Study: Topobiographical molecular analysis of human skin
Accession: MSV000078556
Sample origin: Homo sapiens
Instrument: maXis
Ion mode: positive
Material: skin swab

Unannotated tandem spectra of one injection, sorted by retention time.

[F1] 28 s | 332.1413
Peak	mz	Intensity (%)
1	105.033	15
2	106.037	8
3	109.028	4
4	119.047	4
5	144.933	4
6	149.059	100
7	150.062	18
8	179.137	5
9	203.049	4
10	204.116	4
11	227.094	6
12	233.035	4
13	305.101	4
14	315.116	8

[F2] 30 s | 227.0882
Peak	mz	Intensity (%)
1	103.054	8
2	105.033	6
3	107.082	6
4	137.059	9
5	139.035	8
6	149.059	20
7	167.069	100
8	168.071	5
9	177.053	23
10	209.079	33
11	209.152	10
12	210.083	14
13	225.080	6
14	227.091	59

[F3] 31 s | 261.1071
Peak	mz	Intensity (%)
1	98.995	7
2	125.100	5
3	132.041	5
4	137.022	5
5	149.055	5
6	151.035	5
7	151.055	5
8	162.041	5
9	167.068	18
10	203.055	6
11	209.078	7
12	212.048	6
13	227.091	26
14	261.108	100

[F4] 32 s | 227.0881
Peak	mz	Intensity (%)
1	105.034	12
2	127.112	12
3	137.059	9
4	149.060	37
5	151.035	12
6	167.069	100
7	177.054	47
8	178.058	10
9	186.953	9
10	208.065	10
11	209.080	61
12	210.086	11
13	211.094	21
14	227.090	76

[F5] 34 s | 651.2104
Peak	mz	Intensity (%)
1	247.083	6
2	299.030	7
3	325.098	6
4	335.180	7
5	337.103	100
6	338.103	35
7	339.108	11
8	348.107	9
9	411.091	7
10	423.113	7
11	425.657	7
12	472.694	8
13	489.091	7
14	500.134	7

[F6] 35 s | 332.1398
Peak	mz	Intensity (%)
1	105.032	28
2	125.058	4
3	129.018	5
4	133.085	5
5	149.058	100
6	150.064	15
7	151.064	8
8	158.081	4
9	183.100	5
10	196.026	6
11	199.002	4
12	246.081	4
13	315.120	7
14	316.128	5

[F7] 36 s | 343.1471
Peak	mz	Intensity (%)
1	105.033	43
2	106.036	6
3	113.055	3
4	136.046	3
5	147.052	3
6	149.055	3
7	163.074	100
8	164.078	15
9	165.076	3
10	243.146	3
11	309.202	4
12	327.210	4
13	341.033	3
14	341.088	4

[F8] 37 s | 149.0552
Peak	mz	Intensity (%)
1	89.058	9
2	101.059	9
3	105.033	37
4	106.035	8
5	106.064	16
6	107.067	7
7	108.079	8
8	117.835	7
9	128.982	8
10	129.018	8
11	131.068	5
12	132.001	12
13	149.059	100

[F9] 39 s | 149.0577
Peak	mz	Intensity (%)
1	102.952	6
2	105.033	41
3	106.036	6
4	108.067	6
5	109.070	10
6	121.062	6
7	123.081	6
8	126.045	8
9	131.072	8
10	131.975	6
11	132.002	7
12	132.068	6
13	133.034	6
14	149.059	100

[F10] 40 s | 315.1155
Peak	mz	Intensity (%)
1	105.033	32
2	106.036	9
3	111.056	6
4	120.837	5
5	149.059	100
6	150.060	13
7	173.093	5
8	177.086	7
9	183.070	6
10	243.056	7
11	249.096	6
12	255.189	6
13	255.234	7
14	257.076	9

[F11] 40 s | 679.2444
Peak	mz	Intensity (%)
1	149.058	5
2	173.082	5
3	237.006	5
4	335.220	6
5	335.847	5
6	337.106	71
7	338.103	14
8	344.164	5
9	365.137	100
10	365.184	8
11	366.135	22
12	367.141	8
13	368.167	5
14	598.084	6

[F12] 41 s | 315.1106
Peak	mz	Intensity (%)
1	105.034	20
2	116.072	5
3	149.059	100
4	150.063	18
5	151.958	4
6	177.092	4
7	185.069	5
8	206.998	5
9	219.046	4
10	253.066	5
11	282.187	4
12	295.038	5
13	295.117	4
14	306.071	4

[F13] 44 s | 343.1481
Peak	mz	Intensity (%)
1	105.033	28
2	163.074	100
3	164.077	13
4	167.063	4
5	183.105	5
6	197.082	5
7	199.093	5
8	227.098	5
9	272.996	4
10	303.018	4
11	315.047	4
12	326.157	5
13	334.053	5
14	341.079	5

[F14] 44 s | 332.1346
Peak	mz	Intensity (%)
1	96.979	3
2	105.032	22
3	106.037	4
4	149.059	100
5	150.062	13
6	155.035	4
7	167.072	2
8	193.084	3
9	203.067	2
10	219.130	3
11	277.084	2
12	306.097	3
13	315.120	4
14	316.121	4

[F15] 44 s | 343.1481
Peak	mz	Intensity (%)
1	105.032	61
2	123.045	5
3	158.002	4
4	163.074	100
5	164.075	21
6	165.082	6
7	167.067	4
8	179.068	5
9	183.105	6
10	281.136	5
11	294.997	4
12	298.968	4
13	306.036	5
14	341.114	5

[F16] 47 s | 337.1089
Peak	mz	Intensity (%)
1	133.099	62
2	138.063	100
3	144.991	54
4	149.063	67
5	179.103	54
6	184.069	69
7	197.007	56
8	207.055	59
9	249.081	64
10	287.041	74
11	295.066	72
12	297.228	72
13	303.149	64
14	315.029	56

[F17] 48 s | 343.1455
Peak	mz	Intensity (%)
1	105.033	55
2	106.032	8
3	143.108	5
4	155.071	5
5	157.085	5
6	163.075	100
7	164.077	16
8	185.042	6
9	191.053	6
10	210.047	5
11	225.071	6
12	231.033	5
13	249.025	5
14	291.134	5

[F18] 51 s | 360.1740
Peak	mz	Intensity (%)
1	105.033	25
2	106.037	6
3	107.035	3
4	139.037	4
5	145.082	4
6	147.045	4
7	152.017	4
8	153.949	3
9	163.074	100
10	164.075	12
11	165.080	5
12	192.973	4
13	256.013	4
14	297.098	4

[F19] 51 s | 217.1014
Peak	mz	Intensity (%)
1	107.086	8
2	122.040	10
3	130.004	8
4	151.079	8
5	165.097	9
6	169.049	9
7	176.978	9
8	181.077	9
9	188.064	9
10	194.961	8
11	199.996	8
12	200.071	10
13	206.032	8
14	217.104	100

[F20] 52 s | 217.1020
Peak	mz	Intensity (%)
1	91.054	5
2	125.097	11
3	128.105	5
4	151.999	6
5	165.092	8
6	170.046	6
7	171.063	6
8	173.032	6
9	183.097	9
10	185.078	6
11	189.039	6
12	194.948	7
13	194.983	6
14	217.103	100

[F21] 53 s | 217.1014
Peak	mz	Intensity (%)
1	95.047	7
2	105.030	11
3	105.055	8
4	107.084	7
5	113.061	19
6	173.032	8
7	175.042	9
8	176.927	8
9	181.085	13
10	182.081	8
11	183.101	15
12	191.020	9
13	215.120	8
14	217.104	100

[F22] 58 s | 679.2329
Peak	mz	Intensity (%)
1	235.079	5
2	275.993	5
3	331.040	5
4	337.103	49
5	338.108	11
6	340.109	5
7	365.135	100
8	366.137	32
9	395.956	5
10	405.091	6
11	463.280	6
12	464.025	6
13	481.057	6
14	528.102	5

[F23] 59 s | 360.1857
Peak	mz	Intensity (%)
1	105.033	36
2	106.036	6
3	133.955	4
4	155.108	4
5	160.992	4
6	163.074	100
7	164.076	24
8	165.074	4
9	196.068	5
10	207.084	4
11	219.048	7
12	225.109	4
13	266.001	4
14	301.151	4

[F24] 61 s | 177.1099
Peak	mz	Intensity (%)
1	95.084	9
2	97.065	47
3	101.059	6
4	106.992	7
5	115.085	6
6	115.972	5
7	116.976	9
8	117.933	5
9	123.079	23
10	141.090	100
11	142.093	19
12	147.045	6
13	150.010	6
14	163.027	5

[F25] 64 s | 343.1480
Peak	mz	Intensity (%)
1	105.032	55
2	106.035	5
3	137.082	4
4	159.058	4
5	163.074	100
6	164.076	12
7	165.079	5
8	182.046	4
9	205.026	4
10	209.077	7
11	227.034	5
12	232.071	4
13	277.054	5
14	277.114	7

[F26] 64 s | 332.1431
Peak	mz	Intensity (%)
1	104.026	5
2	105.033	30
3	106.035	9
4	149.059	100
5	150.063	26
6	151.065	5
7	169.072	5
8	186.003	6
9	189.033	5
10	195.075	6
11	228.033	5
12	230.079	5
13	261.057	5
14	264.046	6

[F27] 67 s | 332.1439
Peak	mz	Intensity (%)
1	105.033	21
2	106.035	5
3	109.066	5
4	149.059	100
5	150.061	20
6	151.070	7
7	248.300	6
8	271.038	5
9	289.055	5
10	294.902	6
11	313.087	7
12	315.124	5

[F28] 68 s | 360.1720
Peak	mz	Intensity (%)
1	105.033	29
2	106.036	4
3	119.086	4
4	128.893	4
5	134.057	4
6	158.980	5
7	161.133	4
8	163.074	100
9	164.078	11
10	171.030	4
11	181.050	5
12	225.112	5
13	247.080	4
14	289.058	5

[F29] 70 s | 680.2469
Peak	mz	Intensity (%)
1	219.065	5
2	226.026	5
3	257.028	5
4	337.104	55
5	338.104	25
6	339.111	5
7	347.974	5
8	365.135	100
9	366.140	18
10	367.148	5
11	386.924	5
12	556.507	6
13	593.556	5
14	603.224	5

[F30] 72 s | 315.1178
Peak	mz	Intensity (%)
1	95.088	6
2	105.032	23
3	106.038	8
4	145.989	7
5	149.059	100
6	150.062	16
7	157.081	6
8	196.009	7
9	217.081	6
10	232.056	6
11	240.974	6
12	241.008	6
13	295.018	8
14	299.116	6

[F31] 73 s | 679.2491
Peak	mz	Intensity (%)
1	173.001	5
2	197.010	5
3	251.957	6
4	315.018	6
5	337.105	80
6	338.109	18
7	339.109	6
8	365.135	100
9	366.138	36
10	417.026	5
11	439.088	5
12	499.203	5
13	553.117	5
14	565.605	5

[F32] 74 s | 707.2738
Peak	mz	Intensity (%)
1	163.076	7
2	195.044	5
3	195.069	6
4	245.950	5
5	270.099	8
6	364.373	5
7	365.134	100
8	366.139	26
9	369.113	11
10	403.124	6
11	417.095	7
12	517.142	6
13	583.605	7
14	637.598	6

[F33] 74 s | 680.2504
Peak	mz	Intensity (%)
1	220.994	6
2	222.779	7
3	235.982	6
4	337.101	54
5	338.107	11
6	341.168	6
7	365.134	100
8	366.136	45
9	367.141	8
10	369.110	7
11	515.015	6
12	515.056	6
13	576.933	5
14	580.180	6

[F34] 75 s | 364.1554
Peak	mz	Intensity (%)
1	105.030	19
2	107.008	23
3	112.987	19
4	155.066	20
5	155.106	19
6	164.073	19
7	165.077	36
8	167.069	100
9	168.077	20
10	236.031	20
11	238.969	18
12	243.095	28
13	285.278	20
14	323.165	19

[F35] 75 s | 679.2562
Peak	mz	Intensity (%)
1	105.031	5
2	149.060	5
3	160.987	5
4	167.070	9
5	269.084	4
6	289.965	5
7	337.102	49
8	338.107	18
9	339.102	5
10	343.140	5
11	356.819	4
12	365.135	100
13	366.135	31
14	489.245	5

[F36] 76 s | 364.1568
Peak	mz	Intensity (%)
1	105.031	26
2	109.026	12
3	164.984	13
4	167.069	100
5	180.091	14
6	185.085	17
7	194.055	17
8	243.098	49
9	272.080	13
10	285.073	14
11	285.278	15
12	301.079	14
13	301.134	14
14	353.077	17

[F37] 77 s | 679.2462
Peak	mz	Intensity (%)
1	99.082	8
2	139.044	7
3	164.087	6
4	313.095	6
5	337.104	81
6	338.103	22
7	365.134	100
8	366.137	20
9	367.144	10
10	369.110	10
11	469.174	7
12	505.195	7
13	513.032	6
14	567.531	7

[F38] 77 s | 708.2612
Peak	mz	Intensity (%)
1	145.024	3
2	185.897	4
3	298.065	3
4	362.024	4
5	365.134	100
6	366.137	25
7	367.139	12
8	368.136	6
9	369.117	6
10	397.096	4
11	406.962	4
12	454.040	3
13	506.693	4
14	560.110	3

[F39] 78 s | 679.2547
Peak	mz	Intensity (%)
1	149.050	5
2	150.057	5
3	337.103	60
4	337.203	5
5	338.108	29
6	338.140	11
7	365.134	100
8	366.138	22
9	367.142	7
10	484.074	5
11	513.861	5
12	542.040	5
13	550.525	5
14	586.519	6

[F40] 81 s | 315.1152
Peak	mz	Intensity (%)
1	105.031	60
2	106.036	12
3	107.047	8
4	146.896	8
5	149.059	100
6	150.062	14
7	155.000	8
8	157.084	17
9	163.154	8
10	171.033	8
11	180.078	9
12	183.092	14
13	245.050	9
14	252.978	7

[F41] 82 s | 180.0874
Peak	mz	Intensity (%)
1	108.993	12
2	109.037	14
3	125.094	21
4	141.089	13
5	143.106	100
6	144.110	13
7	145.106	21
8	155.069	12
9	159.085	26
10	159.969	18
11	171.085	48
12	173.054	13
13	178.060	13
14	180.090	67

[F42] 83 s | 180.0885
Peak	mz	Intensity (%)
1	110.033	10
2	111.009	9
3	117.047	9
4	118.045	9
5	125.095	12
6	127.004	14
7	139.960	9
8	143.105	100
9	144.110	13
10	144.997	10
11	159.963	9
12	163.134	11
13	171.085	66
14	180.089	37

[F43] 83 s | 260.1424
Peak	mz	Intensity (%)
1	91.029	7
2	107.085	7
3	109.039	7
4	127.007	12
5	143.106	24
6	171.085	30
7	180.090	100
8	181.049	9
9	181.090	9
10	199.063	12
11	217.071	9
12	243.033	10
13	245.064	14
14	258.250	14

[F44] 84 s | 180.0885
Peak	mz	Intensity (%)
1	97.967	10
2	107.084	8
3	125.096	29
4	126.097	6
5	141.957	11
6	143.105	100
7	144.109	13
8	155.031	6
9	159.969	7
10	165.088	6
11	170.065	7
12	171.084	63
13	172.080	8
14	180.089	89

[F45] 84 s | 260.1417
Peak	mz	Intensity (%)
1	109.045	9
2	120.992	6
3	125.097	11
4	143.107	13
5	144.063	6
6	171.086	11
7	180.089	100
8	181.053	9
9	188.072	7
10	199.063	9
11	217.076	14
12	218.076	10
13	243.029	21
14	245.067	8

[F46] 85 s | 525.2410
Peak	mz	Intensity (%)
1	183.005	7
2	229.949	6
3	245.062	6
4	271.080	8
5	292.047	8
6	337.104	6
7	338.112	9
8	348.129	7
9	359.173	10
10	365.135	100
11	366.139	38
12	366.193	7
13	367.144	11
14	412.099	8

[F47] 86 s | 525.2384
Peak	mz	Intensity (%)
1	192.013	7
2	227.094	7
3	246.955	8
4	253.015	9
5	337.100	12
6	338.109	8
7	342.058	9
8	344.157	9
9	363.118	8
10	365.135	100
11	366.141	39
12	367.145	12
13	391.151	7
14	451.050	7

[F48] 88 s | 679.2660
Peak	mz	Intensity (%)
1	163.074	6
2	242.965	6
3	251.903	5
4	274.986	6
5	306.979	7
6	337.102	59
7	338.108	21
8	339.108	6
9	365.132	100
10	366.022	5
11	366.139	40
12	433.064	5
13	547.031	6
14	676.229	6

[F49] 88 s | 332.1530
Peak	mz	Intensity (%)
1	105.034	39
2	106.040	6
3	148.985	6
4	149.060	100
5	149.128	6
6	149.979	7
7	150.058	19
8	151.060	6
9	163.990	6
10	183.140	5
11	241.051	6
12	274.087	5
13	291.077	6
14	315.086	5

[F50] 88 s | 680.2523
Peak	mz	Intensity (%)
1	105.034	5
2	151.035	6
3	183.005	6
4	324.984	6
5	337.103	67
6	338.107	9
7	341.250	6
8	365.136	100
9	366.137	35
10	386.002	6
11	445.107	6
12	537.961	5
13	560.567	6
14	591.154	8

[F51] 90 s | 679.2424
Peak	mz	Intensity (%)
1	151.040	7
2	180.003	5
3	205.043	5
4	225.074	5
5	311.988	6
6	337.108	38
7	338.105	8
8	362.244	6
9	365.133	100
10	366.141	27
11	368.144	6
12	465.088	5
13	591.137	8
14	639.367	6

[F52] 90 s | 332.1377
Peak	mz	Intensity (%)
1	105.032	24
2	106.038	6
3	149.059	100
4	150.060	13
5	183.035	5
6	201.021	5
7	201.102	6
8	219.967	4
9	281.077	5
10	296.194	9
11	298.044	5
12	303.082	7

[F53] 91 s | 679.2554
Peak	mz	Intensity (%)
1	105.034	5
2	183.097	5
3	209.051	5
4	333.243	5
5	337.101	50
6	338.114	19
7	339.107	11
8	365.135	100
9	366.138	29
10	367.142	11
11	494.585	5
12	518.143	11
13	558.042	5
14	568.826	5

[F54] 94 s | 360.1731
Peak	mz	Intensity (%)
1	105.033	28
2	106.037	11
3	123.076	5
4	125.021	6
5	155.070	5
6	163.074	100
7	164.077	16
8	181.048	7
9	196.040	7
10	199.059	19
11	221.165	5
12	233.041	5
13	267.908	5
14	343.151	7

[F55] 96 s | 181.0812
Peak	mz	Intensity (%)
1	91.056	7
2	97.968	16
3	105.037	8
4	125.056	11
5	135.081	6
6	139.960	7
7	141.959	7
8	143.997	7
9	148.033	7
10	159.966	18
11	163.072	7
12	165.089	10
13	179.064	10
14	181.082	100

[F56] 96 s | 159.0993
Peak	mz	Intensity (%)
1	95.084	6
2	97.064	41
3	97.967	5
4	97.988	6
5	98.063	7
6	113.094	7
7	123.078	16
8	125.985	5
9	141.090	100
10	141.957	5
11	142.095	8
12	143.001	6
13	143.108	7
14	157.081	6

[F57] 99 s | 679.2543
Peak	mz	Intensity (%)
1	105.028	4
2	203.047	3
3	285.168	3
4	315.116	3
5	337.102	51
6	337.258	3
7	338.107	10
8	344.157	6
9	365.134	100
10	366.139	16
11	367.140	7
12	398.008	4
13	413.134	3
14	425.083	3

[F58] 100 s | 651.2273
Peak	mz	Intensity (%)
1	145.056	8
2	149.060	7
3	178.991	5
4	192.071	5
5	197.077	7
6	334.082	7
7	337.054	6
8	337.104	100
9	338.108	16
10	365.133	11
11	463.053	5
12	488.160	6
13	534.549	8
14	553.220	6

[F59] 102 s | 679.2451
Peak	mz	Intensity (%)
1	105.032	7
2	176.103	4
3	287.044	4
4	334.089	4
5	337.103	36
6	338.105	16
7	339.107	7
8	365.134	100
9	366.139	11
10	367.138	6
11	472.042	4
12	653.561	4
13	676.167	5
14	677.253	5

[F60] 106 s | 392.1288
Peak	mz	Intensity (%)
1	119.047	8
2	123.043	9
3	143.049	6
4	149.021	6
5	151.040	10
6	163.080	6
7	197.061	6
8	254.009	6
9	299.164	6
10	303.084	100
11	304.093	20
12	305.097	9
13	312.097	6
14	336.149	6

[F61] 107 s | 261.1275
Peak	mz	Intensity (%)
1	115.004	6
2	141.054	6
3	141.090	7
4	143.091	6
5	143.118	5
6	193.006	6
7	194.967	5
8	197.124	6
9	213.066	6
10	226.077	5
11	227.157	5
12	243.037	7
13	253.025	6
14	261.128	100

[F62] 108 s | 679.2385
Peak	mz	Intensity (%)
1	160.002	4
2	245.981	4
3	283.026	4
4	337.101	45
5	338.105	17
6	339.113	7
7	365.135	100
8	366.138	18
9	367.143	8
10	369.133	4
11	411.112	4
12	441.324	5
13	544.589	4
14	651.514	5

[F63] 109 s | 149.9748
Peak	mz	Intensity (%)
1	104.904	6
2	105.033	25
3	106.036	10
4	113.964	6
5	113.985	5
6	115.006	6
7	118.939	8
8	123.080	5
9	128.040	6
10	131.972	5
11	132.004	8
12	138.028	8
13	147.031	8
14	149.976	100

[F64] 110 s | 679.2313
Peak	mz	Intensity (%)
1	105.030	6
2	136.975	8
3	150.064	7
4	178.993	6
5	217.081	6
6	255.844	6
7	337.104	47
8	338.106	17
9	356.114	6
10	365.134	100
11	366.138	32
12	381.104	6
13	496.094	7
14	567.125	6

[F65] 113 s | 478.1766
Peak	mz	Intensity (%)
1	82.023	4
2	113.070	8
3	114.056	5
4	117.092	4
5	151.037	14
6	159.076	56
7	160.083	6
8	176.102	100
9	177.106	7
10	179.002	4
11	302.116	5
12	303.083	14
13	304.085	6
14	379.108	4

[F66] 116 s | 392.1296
Peak	mz	Intensity (%)
1	123.046	9
2	135.046	3
3	139.045	5
4	145.068	3
5	147.043	10
6	151.037	20
7	165.056	4
8	233.077	4
9	234.074	3
10	275.071	3
11	303.086	100
12	304.088	17
13	305.087	4
14	306.092	5

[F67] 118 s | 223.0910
Peak	mz	Intensity (%)
1	115.052	11
2	121.065	18
3	126.050	9
4	137.964	10
5	141.957	18
6	148.110	9
7	149.092	9
8	161.106	9
9	165.135	10
10	187.095	9
11	189.011	9
12	207.102	10
13	221.043	16
14	223.094	100

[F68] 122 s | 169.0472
Peak	mz	Intensity (%)
1	92.059	6
2	109.026	20
3	109.063	12
4	110.032	6
5	110.067	6
6	111.008	11
7	113.057	9
8	123.080	10
9	124.015	6
10	126.029	31
11	141.053	86
12	142.058	7
13	151.072	5
14	169.049	100

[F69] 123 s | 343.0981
Peak	mz	Intensity (%)
1	105.033	43
2	106.034	9
3	108.019	8
4	125.022	6
5	136.992	7
6	163.075	100
7	164.077	13
8	181.048	63
9	182.054	9
10	183.094	8
11	191.019	8
12	199.058	14
13	325.093	12
14	326.093	7

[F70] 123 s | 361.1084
Peak	mz	Intensity (%)
1	105.033	42
2	106.036	7
3	123.043	6
4	140.046	7
5	153.052	7
6	163.074	83
7	164.079	16
8	181.049	100
9	182.051	16
10	199.059	14
11	283.083	6
12	325.089	20
13	343.100	18
14	344.105	11

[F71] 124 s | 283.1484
Peak	mz	Intensity (%)
1	105.071	6
2	123.055	5
3	135.108	8
4	144.114	6
5	155.974	5
6	189.050	6
7	221.074	7
8	235.088	6
9	242.080	11
10	263.988	6
11	265.098	6
12	265.143	9
13	281.152	10
14	283.151	100

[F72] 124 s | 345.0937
Peak	mz	Intensity (%)
1	105.034	23
2	123.043	20
3	163.036	14
4	163.074	100
5	164.079	16
6	171.099	8
7	183.067	12
8	193.049	43
9	194.050	9
10	215.000	6
11	215.068	10
12	306.088	6
13	317.096	7
14	327.087	15

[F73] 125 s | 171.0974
Peak	mz	Intensity (%)
1	109.027	4
2	109.063	3
3	111.006	3
4	121.049	2
5	123.083	3
6	125.059	6
7	126.031	9
8	127.072	2
9	127.110	3
10	141.054	23
11	142.057	4
12	155.106	3
13	169.048	22
14	171.098	100

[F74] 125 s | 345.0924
Peak	mz	Intensity (%)
1	105.032	44
2	123.043	29
3	147.046	10
4	163.039	12
5	163.074	100
6	164.077	11
7	165.052	12
8	177.053	12
9	193.048	48
10	194.046	10
11	199.027	12
12	221.044	12
13	317.103	12
14	327.079	12

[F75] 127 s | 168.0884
Peak	mz	Intensity (%)
1	107.088	4
2	112.047	4
3	117.091	24
4	118.094	10
5	121.029	5
6	122.032	4
7	123.041	8
8	126.047	4
9	131.105	21
10	136.044	4
11	149.117	100
12	150.120	6
13	151.071	6
14	168.089	13

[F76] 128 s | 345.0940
Peak	mz	Intensity (%)
1	105.032	36
2	106.035	9
3	140.045	5
4	151.032	5
5	163.037	7
6	163.074	100
7	164.077	10
8	165.055	16
9	175.036	6
10	183.066	5
11	185.081	11
12	193.048	11
13	327.084	16
14	345.094	9

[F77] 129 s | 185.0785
Peak	mz	Intensity (%)
1	97.969	9
2	109.103	10
3	110.033	11
4	111.046	11
5	123.044	10
6	125.059	56
7	127.036	9
8	138.029	8
9	153.054	100
10	154.061	56
11	155.067	13
12	165.091	9
13	170.054	20
14	185.079	99

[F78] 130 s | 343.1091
Peak	mz	Intensity (%)
1	105.032	33
2	110.035	9
3	123.043	6
4	125.056	10
5	140.045	9
6	163.074	100
7	164.079	22
8	165.051	11
9	166.054	6
10	181.049	17
11	182.055	9
12	184.069	10
13	185.080	39
14	325.094	9

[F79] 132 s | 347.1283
Peak	mz	Intensity (%)
1	95.013	7
2	103.037	9
3	110.035	7
4	125.059	14
5	127.038	10
6	139.039	19
7	153.051	16
8	154.060	11
9	155.069	5
10	159.068	5
11	170.053	6
12	185.080	100
13	186.086	8
14	263.088	7

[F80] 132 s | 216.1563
Peak	mz	Intensity (%)
1	95.084	7
2	97.066	13
3	118.086	7
4	130.045	8
5	130.123	15
6	141.089	8
7	151.109	9
8	177.094	8
9	181.083	17
10	183.027	8
11	198.148	100
12	199.094	11
13	199.151	16
14	216.157	65

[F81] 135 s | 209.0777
Peak	mz	Intensity (%)
1	97.028	10
2	105.031	23
3	107.051	18
4	109.099	10
5	142.980	10
6	149.058	44
7	175.116	11
8	177.081	11
9	178.060	27
10	179.007	11
11	181.086	13
12	182.087	11
13	194.056	57
14	209.079	100

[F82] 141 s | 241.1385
Peak	mz	Intensity (%)
1	105.031	14
2	133.070	8
3	133.101	8
4	155.071	8
5	163.074	21
6	164.079	9
7	177.123	8
8	178.098	8
9	200.080	8
10	207.133	14
11	215.012	9
12	219.052	8
13	239.122	8
14	241.141	100

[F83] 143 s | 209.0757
Peak	mz	Intensity (%)
1	100.046	7
2	125.056	6
3	135.078	6
4	135.118	7
5	149.059	6
6	151.075	6
7	167.104	7
8	171.032	6
9	199.047	7
10	205.083	6
11	207.064	8
12	207.098	12
13	207.137	15
14	209.078	100

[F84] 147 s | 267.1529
Peak	mz	Intensity (%)
1	119.086	14
2	123.081	14
3	128.062	15
4	129.068	12
5	156.063	9
6	159.077	14
7	159.118	11
8	189.126	12
9	193.086	15
10	249.111	43
11	249.141	12
12	250.115	11
13	265.141	36
14	267.155	100

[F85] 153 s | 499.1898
Peak	mz	Intensity (%)
1	91.054	10
2	122.034	23
3	137.058	65
4	138.060	19
5	182.067	12
6	213.086	9
7	271.096	100
8	272.103	11
9	273.107	10
10	274.114	11
11	301.108	12
12	327.132	9
13	398.127	10
14	497.249	12

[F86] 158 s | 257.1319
Peak	mz	Intensity (%)
1	103.051	10
2	111.081	14
3	113.055	8
4	163.073	23
5	165.091	12
6	180.067	8
7	181.089	10
8	187.078	9
9	193.120	8
10	199.094	10
11	221.152	10
12	223.096	18
13	255.116	11
14	257.134	100

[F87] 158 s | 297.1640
Peak	mz	Intensity (%)
1	100.111	7
2	105.031	6
3	135.120	12
4	137.063	9
5	163.044	7
6	163.113	8
7	191.064	15
8	207.055	7
9	207.095	10
10	208.089	7
11	225.106	7
12	257.247	8
13	295.155	14
14	297.166	100

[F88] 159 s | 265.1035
Peak	mz	Intensity (%)
1	115.053	12
2	116.059	7
3	128.062	10
4	129.068	5
5	144.057	4
6	187.075	6
7	189.086	5
8	204.076	4
9	205.082	5
10	207.099	8
11	219.102	5
12	231.099	5
13	249.111	100
14	250.115	11

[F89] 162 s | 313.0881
Peak	mz	Intensity (%)
1	99.044	7
2	105.031	14
3	105.071	7
4	108.021	7
5	149.059	100
6	150.066	12
7	151.038	87
8	169.050	9
9	211.073	9
10	237.088	8
11	279.135	15
12	295.083	16
13	295.131	7
14	311.148	10

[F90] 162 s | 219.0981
Peak	mz	Intensity (%)
1	91.052	10
2	105.071	11
3	115.053	25
4	128.059	13
5	131.086	11
6	145.062	13
7	155.061	10
8	159.076	13
9	169.064	15
10	174.064	15
11	175.072	15
12	189.089	62
13	201.091	32
14	219.100	100

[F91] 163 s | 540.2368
Peak	mz	Intensity (%)
1	131.088	20
2	145.044	18
3	151.035	33
4	181.048	100
5	189.092	29
6	191.103	15
7	199.058	17
8	219.102	70
9	220.103	21
10	237.112	28
11	337.107	15
12	343.098	33
13	365.134	14
14	366.137	17
